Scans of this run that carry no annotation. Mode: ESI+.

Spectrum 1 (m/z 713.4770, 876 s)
173.024 = 0.13
184.093 = 0.13
245.154 = 0.12
270.146 = 0.11
435.304 = 0.12
458.963 = 0.14
502.652 = 0.18
510.308 = 0.11
524.451 = 0.15
532.395 = 0.13
630.939 = 0.18
676.543 = 0.12
686.571 = 0.14
713.480 = 1.00

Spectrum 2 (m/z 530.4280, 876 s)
149.021 = 0.40
254.963 = 1.00
277.822 = 0.42
321.199 = 0.53
361.263 = 0.34
405.120 = 0.35
431.972 = 0.42
448.926 = 0.34
474.313 = 0.29
475.332 = 0.29
489.412 = 0.29
510.679 = 0.29

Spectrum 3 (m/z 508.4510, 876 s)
57.071 = 0.13
83.089 = 0.15
87.049 = 0.06
114.053 = 0.49
114.059 = 0.43
115.041 = 0.08
123.078 = 0.05
182.150 = 0.10
196.136 = 1.00
197.132 = 0.20
197.143 = 0.14
207.207 = 0.07
210.153 = 0.10
397.105 = 0.06

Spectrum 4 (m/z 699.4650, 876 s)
113.103 = 0.08
132.082 = 0.05
302.215 = 0.03
347.222 = 0.07
369.318 = 0.05
421.255 = 0.04
426.333 = 0.04
455.342 = 0.04
477.315 = 0.06
492.925 = 0.04
585.425 = 0.04
663.534 = 0.06
695.666 = 0.03
699.473 = 1.00

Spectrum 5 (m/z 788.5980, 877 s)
157.107 = 0.06
195.110 = 0.06
219.814 = 0.10
322.159 = 0.09
384.426 = 0.15
444.370 = 0.07
448.303 = 0.07
534.497 = 0.06
589.483 = 0.07
602.558 = 0.07
619.402 = 0.08
629.247 = 0.06
757.351 = 0.05
788.587 = 1.00

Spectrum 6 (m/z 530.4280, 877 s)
259.102 = 0.19
295.167 = 0.14
305.199 = 0.15
390.297 = 0.13
418.255 = 0.13
448.964 = 0.15
475.318 = 0.14
487.376 = 0.21
489.453 = 1.00
490.439 = 0.15
490.454 = 0.16
497.607 = 0.20
521.378 = 0.15

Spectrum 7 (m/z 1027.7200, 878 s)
145.099 = 0.06
317.152 = 0.05
371.243 = 0.10
574.387 = 0.06
736.484 = 0.06
799.676 = 0.06
834.893 = 0.06
944.987 = 0.06
975.731 = 0.09
987.517 = 0.05
1027.708 = 1.00

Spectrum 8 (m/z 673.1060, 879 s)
376.183 = 0.05
538.446 = 0.05
587.447 = 0.12
613.529 = 0.07
622.406 = 0.07
640.418 = 0.05
673.114 = 1.00

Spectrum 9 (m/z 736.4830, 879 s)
243.150 = 0.08
331.228 = 0.05
365.203 = 0.05
407.213 = 0.05
469.257 = 0.07
534.095 = 0.04
541.384 = 0.04
583.110 = 0.05
586.514 = 0.05
654.973 = 0.05
695.020 = 0.05
695.432 = 0.05
696.966 = 0.04
736.488 = 1.00

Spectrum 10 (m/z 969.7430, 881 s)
231.066 = 0.20
410.111 = 0.19
410.180 = 0.23
485.357 = 0.23
557.241 = 0.19
580.127 = 0.27
715.462 = 0.31
782.910 = 0.51
789.550 = 0.30
860.553 = 0.25
927.148 = 0.26
939.351 = 0.21
942.656 = 0.26
969.730 = 1.00

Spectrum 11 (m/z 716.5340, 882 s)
137.097 = 0.08
222.141 = 0.06
236.130 = 0.09
337.117 = 0.07
347.265 = 0.06
353.315 = 0.07
367.338 = 0.05
427.323 = 0.08
446.320 = 0.06
481.112 = 0.08
610.417 = 0.06
638.971 = 0.08
676.948 = 0.11
716.541 = 1.00

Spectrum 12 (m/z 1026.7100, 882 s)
271.154 = 0.07
351.265 = 0.06
371.102 = 0.06
427.329 = 0.07
511.133 = 0.07
545.484 = 0.07
548.318 = 0.06
766.264 = 0.07
802.662 = 0.17
818.563 = 0.13
941.763 = 0.07
990.647 = 0.07
1026.702 = 1.00

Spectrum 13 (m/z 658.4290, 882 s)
133.087 = 0.06
213.165 = 0.07
221.130 = 0.05
347.122 = 0.05
353.074 = 0.05
361.193 = 0.07
376.315 = 0.05
413.286 = 0.11
422.975 = 0.05
474.289 = 0.05
504.847 = 0.24
577.509 = 0.05
641.348 = 0.05
658.434 = 1.00

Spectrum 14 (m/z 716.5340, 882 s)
87.043 = 0.25
203.009 = 0.13
236.132 = 0.10
277.099 = 0.10
381.209 = 0.11
480.092 = 0.12
488.327 = 0.09
496.324 = 0.25
607.434 = 0.12
634.962 = 0.11
675.462 = 0.17
676.966 = 0.12
699.567 = 0.10
716.530 = 1.00

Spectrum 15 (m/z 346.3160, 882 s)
163.134 = 0.70
246.222 = 1.00
247.230 = 0.82
248.221 = 0.94

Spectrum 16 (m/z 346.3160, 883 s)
145.997 = 0.89
148.109 = 0.38
162.121 = 0.43
171.125 = 0.49
232.196 = 0.38
247.224 = 0.96
247.237 = 0.40
248.237 = 1.00
259.097 = 0.38
261.103 = 0.38
287.147 = 0.94
305.104 = 0.43

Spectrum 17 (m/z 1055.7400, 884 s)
281.060 = 1.00
559.511 = 0.64
559.527 = 0.33
735.272 = 0.28
825.518 = 0.28
837.571 = 0.44
902.634 = 0.31
956.696 = 0.30

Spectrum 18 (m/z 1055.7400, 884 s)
239.128 = 0.07
365.199 = 0.08
559.521 = 0.25
620.494 = 0.12
706.599 = 0.06
760.844 = 0.06
764.524 = 0.08
916.953 = 0.08
981.559 = 0.07
1025.454 = 0.06
1038.929 = 0.06
1055.743 = 1.00

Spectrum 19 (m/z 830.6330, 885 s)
355.064 = 0.05
383.026 = 0.06
406.230 = 0.06
490.350 = 0.07
503.116 = 0.06
532.078 = 0.06
608.934 = 0.07
651.406 = 0.08
685.130 = 0.06
692.256 = 0.06
745.433 = 0.08
753.713 = 0.05
786.611 = 0.05
830.632 = 1.00

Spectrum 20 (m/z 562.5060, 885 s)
194.169 = 0.09
297.061 = 0.08
366.864 = 0.10
372.141 = 0.09
395.166 = 0.08
439.798 = 0.15
462.486 = 0.08
480.839 = 0.08
481.800 = 0.08
492.987 = 0.08
520.447 = 0.11
521.439 = 0.18
521.458 = 1.00
522.448 = 0.25

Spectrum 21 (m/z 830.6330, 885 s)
165.045 = 0.02
227.122 = 0.02
250.136 = 0.02
253.155 = 0.03
372.251 = 0.06
429.084 = 0.03
519.442 = 0.05
561.178 = 0.02
664.102 = 0.03
703.948 = 0.04
776.715 = 0.04
784.625 = 0.06
812.583 = 0.03
830.635 = 1.00

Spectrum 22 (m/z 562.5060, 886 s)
69.071 = 0.16
220.172 = 0.22
271.202 = 0.16
280.165 = 0.17
325.115 = 0.21
409.282 = 0.21
437.195 = 0.18
465.347 = 0.16
491.025 = 0.16
520.442 = 0.19
521.347 = 0.16
521.441 = 0.53
521.454 = 1.00
544.500 = 0.16

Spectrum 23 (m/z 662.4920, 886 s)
225.052 = 0.33
247.016 = 0.41
278.162 = 0.98
278.175 = 1.00
279.183 = 0.45
351.120 = 0.51
365.276 = 0.47
446.293 = 0.37
460.403 = 0.64
495.454 = 0.34
551.341 = 0.31
572.073 = 0.31
574.478 = 0.42
650.946 = 0.31

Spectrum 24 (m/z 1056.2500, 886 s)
288.208 = 0.17
559.512 = 1.00
559.532 = 0.96
560.508 = 0.23
560.533 = 0.14
560.549 = 0.20
658.098 = 0.18
926.636 = 0.12
938.698 = 0.34
970.574 = 0.17
992.954 = 0.15
993.063 = 0.13
1022.233 = 0.12
1056.265 = 0.85

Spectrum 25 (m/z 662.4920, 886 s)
127.079 = 0.10
224.170 = 0.11
278.175 = 1.00
324.333 = 0.13
493.359 = 0.18
518.440 = 0.12
527.408 = 0.11
527.428 = 0.14
607.375 = 0.11
607.393 = 0.33
608.426 = 0.12
636.264 = 0.11
643.766 = 0.18
645.649 = 0.15

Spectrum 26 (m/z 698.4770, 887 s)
233.174 = 0.06
239.245 = 0.11
278.183 = 0.07
287.197 = 0.17
293.937 = 0.06
349.274 = 0.05
415.918 = 0.05
527.400 = 0.05
637.861 = 0.07
662.515 = 1.00
663.499 = 0.17
663.517 = 0.44
663.551 = 0.08

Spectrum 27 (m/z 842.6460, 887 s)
83.088 = 0.08
239.828 = 0.06
280.008 = 0.08
341.204 = 0.05
417.159 = 0.06
422.308 = 0.05
449.205 = 0.05
584.316 = 0.05
615.567 = 0.07
622.505 = 0.13
711.800 = 0.06
730.810 = 0.09
807.767 = 0.07
842.647 = 1.00

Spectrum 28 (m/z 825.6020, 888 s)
137.125 = 0.04
165.118 = 0.07
323.263 = 0.09
356.053 = 0.04
497.304 = 0.04
556.089 = 0.08
573.939 = 0.05
686.493 = 0.05
779.604 = 0.06
785.407 = 0.05
807.684 = 0.06
809.296 = 0.13
809.435 = 0.04
825.603 = 1.00

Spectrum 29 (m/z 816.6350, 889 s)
235.163 = 0.12
293.090 = 0.05
470.931 = 0.11
523.553 = 0.07
562.334 = 0.07
574.411 = 0.06
680.470 = 0.06
681.623 = 0.05
732.626 = 0.05
756.580 = 0.05
767.492 = 0.06
773.279 = 0.05
811.595 = 0.06
816.641 = 1.00

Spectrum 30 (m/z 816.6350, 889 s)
301.068 = 0.06
342.008 = 0.08
429.088 = 0.06
429.227 = 0.07
454.287 = 0.14
459.272 = 0.12
516.353 = 0.08
536.431 = 0.10
560.392 = 0.07
563.080 = 0.06
602.452 = 0.06
732.525 = 0.06
748.477 = 0.07
816.633 = 1.00

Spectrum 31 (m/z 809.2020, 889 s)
85.098 = 0.12
89.055 = 0.17
115.079 = 0.12
211.028 = 0.11
255.155 = 0.12
271.100 = 0.12
465.236 = 0.17
520.958 = 0.11
540.375 = 0.11
593.403 = 0.25
613.399 = 0.11
621.300 = 0.14
753.500 = 0.18
809.199 = 1.00

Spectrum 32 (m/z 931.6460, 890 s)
456.396 = 0.07
575.132 = 0.06
590.245 = 0.07
653.414 = 0.05
701.737 = 0.06
711.471 = 0.05
774.565 = 0.05
825.565 = 0.08
931.637 = 1.00

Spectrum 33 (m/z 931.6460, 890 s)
174.120 = 0.06
221.150 = 0.08
317.254 = 0.09
542.328 = 0.10
591.395 = 0.05
632.579 = 0.09
641.684 = 0.06
681.931 = 0.06
745.503 = 0.09
791.569 = 0.06
886.204 = 0.06
890.945 = 0.11
931.639 = 1.00

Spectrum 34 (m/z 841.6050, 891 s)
64.972 = 0.31
175.096 = 0.36
212.107 = 0.52
331.209 = 0.31
355.066 = 0.52
384.308 = 0.40
415.144 = 0.35
544.271 = 0.32
551.889 = 0.32
563.062 = 0.45
667.598 = 0.32
760.965 = 0.30
821.261 = 0.31
841.603 = 1.00

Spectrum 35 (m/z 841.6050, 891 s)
173.013 = 0.48
355.078 = 0.84
388.243 = 0.66
391.223 = 0.50
464.437 = 0.41
557.232 = 0.75
725.463 = 1.00
746.578 = 0.45
753.417 = 0.55
761.943 = 0.45
773.902 = 0.45
799.011 = 0.50

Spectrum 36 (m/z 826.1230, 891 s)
256.080 = 0.39
319.111 = 0.39
507.370 = 0.42
519.453 = 0.68
611.425 = 0.32
741.523 = 0.31
742.546 = 0.40
749.669 = 0.31
757.960 = 0.37
764.649 = 0.44
766.196 = 0.39
788.621 = 0.34
791.405 = 0.81
826.114 = 1.00

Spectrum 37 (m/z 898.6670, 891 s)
213.130 = 0.19
243.158 = 0.19
524.988 = 0.18
531.393 = 0.24
694.238 = 0.25
728.484 = 0.25
729.527 = 0.27
863.538 = 0.32
872.555 = 0.20
877.276 = 0.18
887.572 = 0.24
898.662 = 1.00

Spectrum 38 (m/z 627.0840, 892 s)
85.086 = 0.32
133.085 = 0.34
216.156 = 0.48
233.148 = 0.98
239.153 = 0.48
288.260 = 0.36
415.257 = 1.00
438.264 = 0.32
454.267 = 0.46
545.871 = 0.48
568.337 = 0.38
581.476 = 0.45
610.584 = 0.46

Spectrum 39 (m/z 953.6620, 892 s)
220.028 = 0.08
293.201 = 0.17
367.736 = 0.07
560.485 = 0.22
561.026 = 0.07
607.350 = 0.08
655.565 = 0.10
676.566 = 0.07
755.750 = 0.07
756.154 = 0.08
759.091 = 0.15
924.663 = 0.07
926.706 = 0.17
953.662 = 1.00

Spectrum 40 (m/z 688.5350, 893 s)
99.083 = 0.92
193.160 = 0.69
215.138 = 0.77
310.286 = 0.81
359.073 = 0.92
367.936 = 0.81
427.045 = 0.81
438.349 = 0.85
503.330 = 0.88
518.943 = 0.85
552.429 = 0.88
642.604 = 0.73
662.426 = 1.00

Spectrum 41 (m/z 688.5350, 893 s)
83.051 = 0.60
335.237 = 0.67
366.283 = 0.90
409.281 = 0.87
459.366 = 1.00
473.292 = 0.83
540.343 = 0.73
542.945 = 0.63
603.533 = 0.80
605.407 = 0.70
643.416 = 0.70
660.411 = 0.70
662.416 = 0.67
684.850 = 0.67

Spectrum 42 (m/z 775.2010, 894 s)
99.043 = 0.25
177.136 = 0.48
279.066 = 0.49
389.178 = 0.32
420.374 = 0.30
429.236 = 0.21
472.158 = 0.36
517.385 = 0.23
518.433 = 0.42
523.289 = 1.00
553.367 = 0.31
597.978 = 0.41
687.416 = 0.22
713.625 = 0.23

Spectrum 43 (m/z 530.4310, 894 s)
133.087 = 0.38
175.036 = 0.43
376.967 = 0.40
384.985 = 1.00
456.335 = 0.40
485.291 = 0.51
489.324 = 0.38
489.428 = 0.83
490.426 = 0.45

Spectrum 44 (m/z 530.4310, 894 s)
149.058 = 0.29
151.102 = 0.29
235.169 = 0.34
259.094 = 0.35
269.054 = 0.31
340.183 = 0.32
460.951 = 0.29
469.178 = 0.44
489.318 = 0.39
489.424 = 0.63
489.439 = 1.00
490.276 = 0.51
502.285 = 0.31
502.319 = 0.61

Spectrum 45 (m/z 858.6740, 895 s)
292.186 = 0.09
403.363 = 0.05
441.307 = 0.07
451.355 = 0.06
518.348 = 0.07
589.205 = 0.06
620.430 = 0.07
622.496 = 0.06
680.491 = 0.05
712.145 = 0.05
775.487 = 0.05
817.578 = 0.05
843.815 = 0.06
858.681 = 1.00

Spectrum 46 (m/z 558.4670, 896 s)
133.089 = 0.10
285.068 = 0.04
301.073 = 0.04
389.025 = 0.06
517.412 = 0.14
517.444 = 0.06
518.420 = 0.07
519.436 = 1.00

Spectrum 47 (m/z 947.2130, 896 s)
261.143 = 0.10
288.191 = 0.08
360.338 = 0.11
417.274 = 0.10
495.858 = 0.10
549.120 = 0.18
558.038 = 0.14
586.395 = 0.14
599.431 = 0.11
800.917 = 0.14
851.619 = 0.09
889.599 = 0.10
929.318 = 0.14
947.201 = 1.00

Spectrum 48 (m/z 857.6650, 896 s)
175.042 = 0.51
179.072 = 0.46
180.139 = 0.81
306.215 = 0.45
349.257 = 0.26
537.374 = 0.26
553.686 = 0.28
683.446 = 0.42
705.137 = 0.28
713.474 = 0.26
751.946 = 0.32
773.683 = 0.29
804.222 = 1.00
813.524 = 0.51

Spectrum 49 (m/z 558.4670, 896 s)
85.109 = 0.12
89.062 = 0.11
217.088 = 0.19
223.132 = 0.09
245.109 = 0.09
247.123 = 0.09
348.010 = 0.15
376.358 = 0.11
494.867 = 0.14
517.398 = 0.11
517.422 = 0.36
519.434 = 0.78
519.457 = 1.00
541.371 = 0.11

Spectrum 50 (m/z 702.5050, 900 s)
117.055 = 0.45
175.099 = 0.52
175.130 = 0.55
182.085 = 0.50
197.933 = 0.45
234.179 = 0.52
279.085 = 1.00
301.720 = 0.48
309.916 = 0.48
537.485 = 0.45
563.522 = 0.52
660.973 = 0.48
661.498 = 0.55
677.440 = 0.75

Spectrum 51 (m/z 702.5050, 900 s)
175.151 = 0.53
283.059 = 0.44
285.244 = 0.44
475.313 = 0.62
497.288 = 0.53
503.306 = 0.84
538.500 = 0.60
573.486 = 0.62
606.422 = 1.00
607.385 = 0.82
640.662 = 0.64
642.528 = 0.93
664.536 = 0.51
667.469 = 0.53

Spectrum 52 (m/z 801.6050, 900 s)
281.043 = 0.51
281.059 = 0.60
281.070 = 0.52
282.043 = 0.45
290.141 = 0.45
330.096 = 0.51
341.012 = 0.45
417.970 = 1.00
429.097 = 0.62
717.570 = 0.53
723.606 = 0.96
765.602 = 0.60
765.676 = 0.79
779.851 = 0.57

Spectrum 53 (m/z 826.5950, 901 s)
115.072 = 0.36
210.156 = 0.36
328.267 = 0.54
386.372 = 0.36
421.992 = 0.33
427.438 = 0.43
563.558 = 0.57
563.919 = 1.00
565.351 = 0.26
605.181 = 0.26
709.490 = 0.83
739.488 = 0.29
787.028 = 0.29
823.259 = 0.42

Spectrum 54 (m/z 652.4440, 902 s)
171.145 = 0.95
225.111 = 0.48
231.211 = 0.60
234.140 = 0.69
379.341 = 0.57
429.097 = 0.52
464.351 = 0.55
505.339 = 0.48
570.936 = 1.00
607.369 = 0.55
611.433 = 0.50
611.575 = 0.50
613.010 = 0.76
617.548 = 0.55

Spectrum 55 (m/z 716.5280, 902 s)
370.305 = 0.83
439.745 = 0.63
466.069 = 1.00
503.307 = 0.63
521.317 = 0.90
533.434 = 0.67
533.462 = 0.63
565.006 = 0.70
581.516 = 0.83
629.391 = 0.90
645.460 = 0.63
673.816 = 0.67
675.461 = 0.63
710.455 = 0.77

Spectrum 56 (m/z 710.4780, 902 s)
196.165 = 0.57
240.143 = 0.29
455.278 = 0.37
472.180 = 0.19
477.257 = 0.19
497.465 = 0.23
552.343 = 0.26
553.870 = 0.25
659.412 = 0.18
670.423 = 1.00
674.536 = 0.25
675.523 = 0.18
678.386 = 0.36
693.620 = 0.28

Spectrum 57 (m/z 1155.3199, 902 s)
597.383 = 0.58
618.240 = 0.61
749.465 = 0.55
833.036 = 0.67
880.687 = 1.00
924.117 = 0.67
932.644 = 0.55
977.968 = 0.73

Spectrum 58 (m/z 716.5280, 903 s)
90.981 = 1.00
117.097 = 0.42
222.091 = 0.35
222.121 = 0.47
223.129 = 0.84
276.168 = 0.37
341.384 = 0.35
406.224 = 0.39
511.454 = 0.32
519.426 = 0.37
558.677 = 0.32
597.372 = 0.58
623.371 = 0.32
707.474 = 0.37

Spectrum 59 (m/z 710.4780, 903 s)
165.093 = 0.55
351.225 = 0.74
400.992 = 0.79
497.436 = 0.89
498.293 = 0.58
501.151 = 0.92
522.757 = 0.82
551.567 = 0.55
554.372 = 0.58
669.415 = 1.00
677.457 = 0.66
679.089 = 0.66
691.468 = 0.61
710.477 = 0.92

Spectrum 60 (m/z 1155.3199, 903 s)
273.217 = 0.81
586.897 = 0.88
817.821 = 0.61
846.901 = 0.44
873.521 = 0.46
957.706 = 1.00
1088.912 = 0.44
1134.467 = 0.59

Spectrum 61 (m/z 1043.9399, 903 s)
289.241 = 0.04
444.026 = 0.04
533.427 = 0.07
533.457 = 1.00
534.423 = 0.04
534.470 = 0.49
536.473 = 0.05
538.378 = 0.06
765.516 = 0.04
778.887 = 0.06
794.955 = 0.04
812.591 = 0.04
999.981 = 0.04
1043.937 = 0.05

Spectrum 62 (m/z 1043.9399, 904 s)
119.008 = 0.02
372.721 = 0.02
433.101 = 0.03
533.460 = 1.00
534.451 = 0.17
534.471 = 0.09
534.486 = 0.03
535.465 = 0.07
535.496 = 0.03
538.829 = 0.03
581.335 = 0.02
716.537 = 0.03
896.858 = 0.03
962.975 = 0.03

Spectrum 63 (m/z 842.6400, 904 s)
245.119 = 0.07
260.726 = 0.05
497.328 = 0.15
539.338 = 0.06
589.215 = 0.12
671.452 = 0.05
697.512 = 0.05
715.458 = 0.05
734.698 = 0.05
737.497 = 0.05
742.534 = 0.12
758.029 = 0.06
793.171 = 0.11
842.641 = 1.00

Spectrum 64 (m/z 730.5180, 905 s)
237.122 = 0.50
237.133 = 0.93
283.742 = 0.98
479.518 = 0.50
495.459 = 0.81
498.333 = 0.65
536.423 = 0.71
561.365 = 0.52
585.911 = 0.62
601.704 = 0.58
621.402 = 0.46
685.451 = 0.81
703.781 = 0.50
712.490 = 1.00

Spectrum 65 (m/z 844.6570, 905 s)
251.142 = 0.04
360.251 = 0.04
463.273 = 0.06
572.424 = 0.04
612.414 = 0.05
631.016 = 0.04
663.472 = 0.07
680.456 = 0.04
682.637 = 0.04
704.853 = 0.05
760.541 = 0.04
762.950 = 0.05
772.601 = 0.04
844.660 = 1.00

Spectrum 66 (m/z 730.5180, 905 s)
236.126 = 1.00
236.170 = 0.22
295.046 = 0.28
359.213 = 0.40
415.183 = 0.25
426.967 = 0.24
484.319 = 0.24
497.835 = 0.27
549.456 = 0.30
604.723 = 0.61
644.306 = 0.24
663.445 = 0.31
679.435 = 0.27
695.586 = 0.26

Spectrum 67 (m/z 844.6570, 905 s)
250.189 = 0.36
271.110 = 0.43
534.974 = 0.38
539.892 = 0.57
547.770 = 0.40
572.374 = 0.66
607.401 = 0.43
626.415 = 1.00
736.477 = 0.49
781.501 = 0.40
801.992 = 0.38
826.690 = 0.49

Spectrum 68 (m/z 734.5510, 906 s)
181.192 = 0.04
225.253 = 0.04
228.980 = 0.04
297.248 = 0.06
415.322 = 0.05
421.184 = 0.05
438.967 = 0.15
519.829 = 0.04
608.326 = 0.04
623.946 = 0.04
671.610 = 0.17
683.442 = 0.06
712.480 = 0.14
734.557 = 1.00

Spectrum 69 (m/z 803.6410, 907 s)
313.981 = 0.30
353.125 = 0.36
369.222 = 0.34
383.212 = 0.39
431.448 = 0.36
469.783 = 0.39
549.490 = 0.38
704.847 = 0.30
712.660 = 0.31
719.548 = 1.00
720.584 = 0.46
741.525 = 0.30
742.568 = 0.34

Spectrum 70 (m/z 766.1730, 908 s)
170.967 = 0.07
255.044 = 0.05
359.071 = 0.07
457.341 = 0.06
457.421 = 0.04
525.536 = 0.05
549.363 = 0.09
578.505 = 0.08
588.775 = 0.06
633.182 = 0.08
704.603 = 0.06
729.503 = 0.09
743.997 = 0.06
766.167 = 1.00

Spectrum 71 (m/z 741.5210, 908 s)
147.066 = 0.05
160.114 = 0.10
205.050 = 0.06
281.045 = 0.10
282.045 = 0.04
322.339 = 0.05
356.071 = 0.05
468.371 = 0.04
542.555 = 0.04
606.189 = 0.05
621.427 = 0.05
659.819 = 0.05
673.136 = 0.05
741.515 = 1.00

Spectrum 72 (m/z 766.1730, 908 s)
233.160 = 0.05
240.965 = 0.04
283.152 = 0.04
285.245 = 0.04
286.988 = 0.04
295.115 = 0.03
468.386 = 0.05
506.393 = 0.04
596.290 = 0.03
613.246 = 0.04
674.482 = 0.07
717.867 = 0.04
720.506 = 0.04
766.175 = 1.00

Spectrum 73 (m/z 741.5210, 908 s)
243.174 = 0.56
416.041 = 0.64
470.099 = 0.36
488.336 = 0.42
504.113 = 0.51
514.921 = 1.00
525.346 = 0.35
537.498 = 0.51
557.172 = 0.36
679.459 = 0.42
690.155 = 0.38
701.453 = 0.45
713.405 = 0.38
714.444 = 0.36

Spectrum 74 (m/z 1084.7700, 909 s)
341.287 = 0.53
447.871 = 0.47
519.019 = 0.63
573.532 = 0.74
607.256 = 0.47
615.534 = 1.00
706.707 = 0.53
707.177 = 0.53
751.756 = 0.47
758.611 = 0.66
765.227 = 0.47
856.008 = 0.71
859.805 = 0.71

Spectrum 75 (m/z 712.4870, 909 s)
117.052 = 0.05
268.209 = 0.09
292.182 = 0.06
292.193 = 0.05
301.219 = 0.05
383.209 = 0.07
544.241 = 0.12
630.968 = 0.05
641.438 = 0.06
671.561 = 0.11
676.476 = 0.07
676.498 = 0.17
676.528 = 1.00
677.543 = 0.49

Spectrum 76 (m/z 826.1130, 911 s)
176.146 = 0.05
271.159 = 0.06
301.149 = 0.12
408.254 = 0.07
476.241 = 0.05
596.025 = 0.09
663.033 = 0.05
706.964 = 0.05
738.516 = 0.10
741.519 = 0.13
742.544 = 0.07
781.513 = 0.06
789.579 = 0.07
826.118 = 1.00

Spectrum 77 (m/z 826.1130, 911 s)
266.183 = 0.10
309.296 = 0.06
314.187 = 0.08
330.147 = 0.06
556.159 = 0.06
584.890 = 0.20
589.371 = 0.06
611.186 = 0.07
685.247 = 0.06
738.480 = 0.07
777.516 = 0.06
785.977 = 0.10
804.511 = 0.06
826.125 = 1.00

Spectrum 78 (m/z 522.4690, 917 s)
100.115 = 0.07
149.065 = 0.07
182.123 = 1.00
197.114 = 0.07
200.129 = 0.05
201.128 = 0.08
210.149 = 0.09
304.054 = 0.05
319.181 = 0.07
386.189 = 0.07
410.032 = 0.08
414.972 = 0.05
458.185 = 0.06
504.530 = 0.15

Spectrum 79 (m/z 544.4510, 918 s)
100.113 = 0.56
222.111 = 0.39
227.052 = 0.35
250.141 = 0.35
308.101 = 0.35
319.093 = 0.44
391.142 = 1.00
459.907 = 0.46
467.007 = 0.35
503.003 = 0.32
503.440 = 0.60

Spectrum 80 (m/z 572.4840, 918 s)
252.992 = 0.03
531.443 = 0.05
533.455 = 1.00

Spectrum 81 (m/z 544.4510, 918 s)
91.048 = 0.61
177.165 = 1.00
247.126 = 0.77
343.654 = 0.65
403.316 = 0.74
503.446 = 0.84
504.452 = 0.97

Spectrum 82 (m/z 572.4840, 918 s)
533.453 = 1.00
533.485 = 0.10

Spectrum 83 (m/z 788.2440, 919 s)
247.113 = 0.59
268.209 = 0.54
290.718 = 0.51
521.258 = 0.63
560.385 = 0.54
563.836 = 0.59
568.985 = 0.63
698.973 = 0.54
699.949 = 0.80
754.524 = 0.61
760.830 = 0.59
760.853 = 1.00
761.519 = 0.56
766.504 = 0.59

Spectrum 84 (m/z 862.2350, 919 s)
239.037 = 0.07
302.081 = 0.12
320.229 = 0.09
350.961 = 0.07
410.257 = 0.09
484.226 = 0.09
544.142 = 0.11
650.031 = 0.08
674.938 = 0.12
731.510 = 0.09
741.227 = 0.11
778.612 = 0.07
844.848 = 0.07
862.237 = 1.00

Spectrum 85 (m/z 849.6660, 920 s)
413.402 = 0.09
554.399 = 0.07
620.395 = 0.05
686.512 = 0.07
698.468 = 0.05
822.586 = 0.14
829.668 = 0.07
847.165 = 0.05
849.668 = 1.00

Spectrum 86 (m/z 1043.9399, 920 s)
533.455 = 1.00
534.453 = 0.19
534.477 = 0.10

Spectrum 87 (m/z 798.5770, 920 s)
69.074 = 0.55
100.111 = 0.28
173.163 = 0.48
265.179 = 0.29
289.158 = 0.32
444.043 = 0.35
471.866 = 0.29
533.249 = 0.45
537.367 = 0.57
563.085 = 0.41
760.517 = 0.29
771.238 = 0.42
780.723 = 0.48
798.576 = 1.00

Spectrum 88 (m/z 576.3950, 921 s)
57.071 = 0.12
110.035 = 0.07
189.051 = 0.06
219.109 = 0.08
245.114 = 0.05
288.131 = 0.06
289.145 = 0.06
339.247 = 0.05
366.906 = 0.06
530.285 = 0.07
534.460 = 0.07
534.474 = 0.10
535.462 = 1.00
536.462 = 0.13

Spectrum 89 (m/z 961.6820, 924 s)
200.943 = 0.45
294.127 = 0.43
345.070 = 0.66
556.352 = 0.52
643.941 = 0.41
648.103 = 1.00
683.416 = 0.41
743.491 = 0.70
756.518 = 0.45
836.640 = 0.43
872.250 = 0.41
939.627 = 0.45
940.618 = 0.48

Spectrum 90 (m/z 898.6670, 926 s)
230.931 = 0.08
421.332 = 0.09
645.961 = 0.06
898.670 = 1.00

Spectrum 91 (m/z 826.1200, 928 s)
301.078 = 0.07
302.086 = 0.03
511.393 = 0.04
547.476 = 0.12
549.458 = 0.05
678.762 = 0.04
741.532 = 0.10
743.959 = 0.04
798.854 = 0.04
799.875 = 0.07
808.670 = 0.04
809.593 = 0.04
822.978 = 0.05
826.118 = 1.00

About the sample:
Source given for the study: cover crops
Preparation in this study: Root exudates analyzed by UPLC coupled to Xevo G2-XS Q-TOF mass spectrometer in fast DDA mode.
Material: root exudate
Project: CoverCrop RootExudates LCMS/MS DDA
